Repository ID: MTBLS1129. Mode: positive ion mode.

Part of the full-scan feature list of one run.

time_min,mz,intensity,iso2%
3.72,797.490,5.6e3,-
3.73,279.092,7.8e3,-
3.73,97.992,4.4e4,-
3.73,158.027,2.5e4,-
3.73,554.004,9.6e3,-
3.73,232.927,7.2e3,-
3.74,552.350,1.2e4,-
3.74,231.907,7.0e3,-
3.74,819.504,5.4e3,-
3.74,337.227,1.6e4,-
3.75,236.999,5.1e3,-
3.75,567.026,1.2e4,-
3.75,568.677,9.5e3,-
3.76,326.084,1.8e4,27
3.76,272.933,8.0e3,-
3.76,185.115,5.6e3,-
3.76,583.354,8.7e3,-
3.77,581.699,1.0e4,-
3.77,239.969,6.9e3,-
3.77,863.533,5.3e3,-
3.78,761.911,9.1e3,-
3.78,914.092,8.0e3,-
3.78,761.742,7.5e3,-
3.78,914.289,7.2e3,-
3.78,913.884,5.9e3,-
3.78,596.378,1.1e4,-
3.78,598.028,7.9e3,-
3.79,385.147,1.3e4,-
3.79,156.041,9.0e3,-
3.79,612.702,8.0e3,-
3.80,611.054,1.1e4,-
3.80,218.151,5.6e3,-
3.81,626.062,1.0e4,-
3.81,627.379,6.2e3,-
3.81,626.397,5.4e3,-
3.81,177.954,5.2e3,-
3.83,197.173,1.1e4,-
3.83,640.403,8.9e3,-
3.83,641.077,5.4e3,-
3.83,642.053,5.6e3,-
